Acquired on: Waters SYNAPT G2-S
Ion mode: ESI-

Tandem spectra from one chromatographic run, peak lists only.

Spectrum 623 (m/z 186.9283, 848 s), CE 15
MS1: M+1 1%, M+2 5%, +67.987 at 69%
big peaks (above 30% of base peak) at m/z 76.9687; 95.9509; 102.9497; 161.8931; 172.8655; 172.9040.

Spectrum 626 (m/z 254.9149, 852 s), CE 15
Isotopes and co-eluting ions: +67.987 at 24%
big peaks (above 30% of base peak) at m/z 118.9393; 148.9003; 149.9074; 151.9226.
mid-size peaks (10-30%) at m/z 102.9227; 129.9024; 130.9071; 131.8977; 132.9032; 146.9372; 147.8900; 167.9174; 186.9260; 187.0050; 187.2411; 209.8725; 210.9513; 220.8270.
small peaks (below 10%) at m/z 95.9534; 118.9463; 135.0433; 137.0360; 151.9086; 152.8913; 156.8935; 186.9323; 210.8609.

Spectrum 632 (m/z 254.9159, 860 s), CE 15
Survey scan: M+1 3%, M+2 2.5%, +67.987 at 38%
big peaks (above 30% of base peak) at m/z 118.9412; 131.8970; 149.9082; 186.9270.
mid-size peaks (10-30%) at m/z 131.9043; 148.9004; 148.9346; 151.9241; 178.8771; 186.9408.
small peaks (below 10%) at m/z 67.9443; 78.9575; 108.0212; 146.8925; 154.9587; 187.8410; 188.1066; 188.8571; 209.1253; 211.9102; 217.8654; 220.8274; 222.8523; 231.8678.

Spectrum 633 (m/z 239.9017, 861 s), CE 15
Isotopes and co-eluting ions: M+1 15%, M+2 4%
big peaks (above 30% of base peak) at m/z 89.9416; 102.9709; 129.9058; 131.8977; 132.9062; 146.9588; 149.9045; 149.9103; 150.9156; 151.8861; 152.9119; 207.8620; 213.0143; 225.8572; 225.8646.
mid-size peaks (10-30%) at m/z 130.9657; 131.9012; 132.8967; 135.9138; 137.9281; 143.8897; 162.8938; 174.1588; 180.8341; 206.8723.

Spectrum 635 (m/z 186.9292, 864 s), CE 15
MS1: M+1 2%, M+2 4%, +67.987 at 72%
big peaks (above 30% of base peak) at m/z 95.9509; 118.9409; 141.8924; 142.9398; 145.8980; 149.8989; 162.8997; 169.8696.

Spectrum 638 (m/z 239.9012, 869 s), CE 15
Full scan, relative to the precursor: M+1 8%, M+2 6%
big peaks (above 30% of base peak) at m/z 96.9611; 130.9642; 131.8953; 132.9024; 132.9075; 135.9302; 138.9905; 144.8921; 150.9168; 151.8979; 151.9256; 162.8931; 164.8974; 166.9100; 174.9586; 177.9042; 195.8772; 203.8334; 207.8580; 221.8583; 222.8570; 224.8603; 225.8663.
mid-size peaks (10-30%) at m/z 89.9404.

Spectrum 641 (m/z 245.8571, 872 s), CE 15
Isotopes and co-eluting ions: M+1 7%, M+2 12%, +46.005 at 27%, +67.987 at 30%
big peaks (above 30% of base peak) at m/z 135.9144; 136.9220; 152.9178; 167.8795; 167.8858; 227.8550.
mid-size peaks (10-30%) at m/z 103.9227; 144.0446; 147.8936; 148.8981; 164.8719; 180.9160; 185.8838; 188.9971; 208.8688; 209.8761; 245.8563.
small peaks (below 10%) at m/z 180.9105; 185.9061; 226.8753.

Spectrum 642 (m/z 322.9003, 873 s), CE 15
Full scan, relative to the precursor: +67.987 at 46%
big peaks (above 30% of base peak) at m/z 183.0103; 186.9272; 207.8555; 254.8551.
mid-size peaks (10-30%) at m/z 87.0083; 118.9421; 119.0536; 225.8675; 240.8730; 243.8378; 246.8961; 269.8256; 305.8242.
small peaks (below 10%) at m/z 99.9223; 116.9277; 136.9225; 142.8726; 142.9294; 151.9225; 175.8490; 187.9295; 195.0387; 197.0264; 204.9739; 205.8626; 208.8236; 208.8563; 227.8448; 234.8725; 243.8764; 244.8354; 255.1670; 258.8597; 278.8535; 279.8170; 297.2645.

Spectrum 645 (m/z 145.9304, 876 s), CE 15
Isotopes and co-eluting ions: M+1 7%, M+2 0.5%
big peaks (above 30% of base peak) at m/z 100.9319.

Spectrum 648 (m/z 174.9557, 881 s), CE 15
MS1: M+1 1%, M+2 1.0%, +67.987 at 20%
big peaks (above 30% of base peak) at m/z 52.4729; 143.8943; 161.1056.

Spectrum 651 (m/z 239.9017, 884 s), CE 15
big peaks (above 30% of base peak) at m/z 96.9598; 132.9061; 148.8997; 149.9203; 150.9164; 151.9025; 222.8608.
mid-size peaks (10-30%) at m/z 131.8931; 143.8889; 147.9089; 148.9046; 149.9016; 151.8891; 164.8944; 178.9291; 204.8797; 220.8583; 221.8282; 221.8575; 222.8555; 224.8622.

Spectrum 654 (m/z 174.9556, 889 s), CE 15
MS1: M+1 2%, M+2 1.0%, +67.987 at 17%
big peaks (above 30% of base peak) at m/z 102.9710; 130.9668.

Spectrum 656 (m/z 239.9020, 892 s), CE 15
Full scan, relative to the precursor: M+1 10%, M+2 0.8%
big peaks (above 30% of base peak) at m/z 132.9037; 143.8898; 148.8986; 148.9183; 150.9178; 151.8857; 160.8933; 164.8946; 174.8806; 203.8625; 207.8560.
mid-size peaks (10-30%) at m/z 118.9644; 130.9669; 131.8981; 145.8912; 148.9048.

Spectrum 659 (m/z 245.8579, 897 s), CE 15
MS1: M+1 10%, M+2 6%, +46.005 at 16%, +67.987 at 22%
big peaks (above 30% of base peak) at m/z 135.9135; 136.9218; 167.8809; 178.0491; 180.9104; 227.8759.
mid-size peaks (10-30%) at m/z 104.9187; 135.9187; 147.8919; 148.8992; 166.2135; 167.8719; 183.8685; 185.8793; 186.8766; 198.8995; 209.8737; 226.8757; 228.8532.
small peaks (below 10%) at m/z 183.8631.

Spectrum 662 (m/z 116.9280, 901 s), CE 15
big peaks (above 30% of base peak) at m/z 92.0267.
